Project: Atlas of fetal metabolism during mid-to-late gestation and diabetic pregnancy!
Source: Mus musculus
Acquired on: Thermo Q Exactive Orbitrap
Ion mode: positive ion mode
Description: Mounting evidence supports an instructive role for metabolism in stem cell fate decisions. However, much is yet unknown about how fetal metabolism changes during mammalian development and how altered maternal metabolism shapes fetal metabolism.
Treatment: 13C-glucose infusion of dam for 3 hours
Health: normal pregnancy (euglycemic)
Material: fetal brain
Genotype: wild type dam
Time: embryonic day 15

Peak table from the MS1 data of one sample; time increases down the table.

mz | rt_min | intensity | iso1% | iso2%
168.068 | 6.78 | 2.8e4 | - | -
230.026 | 6.78 | 2.7e4 | - | -
194.065 | 6.78 | 1.9e4 | - | -
304.149 | 6.78 | 1.9e4 | - | -
330.057 | 6.78 | 1.8e4 | - | -
224.127 | 6.78 | 1.5e4 | - | -
121.062 | 6.84 | 2.0e5 | - | -
233.062 | 6.84 | 1.1e5 | - | -
239.123 | 6.84 | 8.1e4 | - | -
181.033 | 6.84 | 6.5e4 | - | -
208.063 | 6.84 | 5.0e4 | - | -
302.133 | 6.84 | 4.9e4 | - | -
102.067 | 6.84 | 4.6e4 | - | -
236.072 | 6.84 | 4.4e4 | - | -
487.277 | 6.84 | 3.2e4 | - | -
373.206 | 6.84 | 3.1e4 | - | -
432.234 | 6.84 | 2.9e4 | - | -
187.107 | 6.84 | 2.8e4 | - | -
142.086 | 6.84 | 2.1e4 | - | -
152.128 | 6.84 | 1.6e4 | - | -
177.068 | 6.84 | 1.5e4 | - | -
245.149 | 6.84 | 1.3e4 | - | -
360.148 | 6.89 | 1.8e5 | - | -
212.105 | 6.89 | 1.7e5 | - | -
120.078 | 6.89 | 1.5e5 | - | -
279.046 | 6.89 | 9.4e4 | - | -
401.213 | 6.89 | 9.1e4 | - | -
120.056 | 6.89 | 9.0e4 | - | -
120.076 | 6.89 | 6.8e4 | - | -
148.060 | 6.89 | 6.8e4 | - | -
266.122 | 6.89 | 5.8e4 | - | -
231.097 | 6.89 | 4.8e4 | - | -
173.092 | 6.89 | 4.0e4 | - | -
102.044 | 6.89 | 3.5e4 | - | -
212.078 | 6.89 | 3.3e4 | - | -
212.114 | 6.89 | 3.2e4 | - | -
308.090 | 6.89 | 3.0e4 | - | -
220.100 | 6.89 | 2.4e4 | - | -
74.054 | 6.89 | 1.7e4 | - | -
174.112 | 6.89 | 1.5e4 | - | -
773.074 | 6.94 | 1.8e5 | - | -
398.032 | 6.94 | 1.7e5 | - | -
523.046 | 6.94 | 1.3e5 | - | -
212.103 | 6.94 | 1.2e5 | - | -
219.133 | 6.94 | 1.2e5 | - | -
383.085 | 6.94 | 8.5e4 | - | -
233.112 | 6.94 | 6.3e4 | - | -
309.128 | 6.94 | 5.9e4 | - | -
212.111 | 6.94 | 5.7e4 | - | -
146.165 | 6.94 | 5.7e4 | - | -
196.080 | 6.94 | 2.9e4 | - | -
209.076 | 6.94 | 2.6e4 | - | -
620.122 | 7.00 | 2.1e5 | - | -
188.102 | 7.00 | 1.7e5 | - | -
247.139 | 7.00 | 1.6e5 | - | -
280.091 | 7.00 | 1.5e5 | - | -
223.080 | 7.00 | 8.8e4 | - | -
328.113 | 7.00 | 6.4e4 | - | -
250.149 | 7.00 | 4.8e4 | - | -
203.102 | 7.00 | 3.3e4 | - | -
121.072 | 7.00 | 2.9e4 | - | -
469.196 | 7.05 | 9.6e4 | - | -
86.060 | 7.05 | 9.1e4 | - | -
385.152 | 7.05 | 8.6e4 | - | -
71.073 | 7.05 | 6.1e4 | - | -
114.055 | 7.05 | 4.2e4 | - | -
184.073 | 7.10 | 2.1e5 | - | -
283.109 | 7.10 | 2.0e5 | - | -
250.994 | 7.10 | 1.3e5 | - | -
86.096 | 7.10 | 9.6e4 | - | -
273.017 | 7.10 | 6.8e4 | - | -
768.118 | 7.10 | 5.4e4 | - | -
643.104 | 7.16 | 1.5e5 | - | -
258.169 | 7.16 | 1.4e5 | - | -
751.090 | 7.16 | 1.1e5 | - | -
520.085 | 7.16 | 1.1e5 | - | -
110.007 | 7.16 | 1.0e5 | - | -
515.210 | 7.16 | 8.9e4 | - | -
126.031 | 7.20 | 1.7e5 | - | -
251.080 | 7.20 | 1.6e5 | - | -
258.053 | 7.20 | 1.6e5 | - | -
340.083 | 7.20 | 1.2e5 | - | -
633.151 | 7.20 | 9.1e4 | - | -
126.012 | 7.25 | 1.5e5 | - | -
598.096 | 7.25 | 1.5e5 | - | -
90.078 | 7.25 | 8.2e4 | - | -
507.119 | 7.30 | 1.5e5 | - | -
522.118 | 7.30 | 1.3e5 | - | -
258.074 | 7.35 | 2.0e5 | - | -
272.090 | 7.35 | 1.8e5 | - | -
257.090 | 7.35 | 1.7e5 | - | -
325.153 | 7.35 | 1.2e5 | - | -
115.050 | 7.40 | 1.0e5 | - | -
131.949 | 7.45 | 2.0e5 | - | -
131.996 | 7.45 | 1.7e5 | - | -
136.061 | 7.45 | 1.6e5 | - | -
249.155 | 7.45 | 1.5e5 | - | -
90.046 | 7.45 | 1.2e5 | - | -
351.079 | 7.45 | 1.0e5 | - | -
129.066 | 7.50 | 1.8e5 | - | -
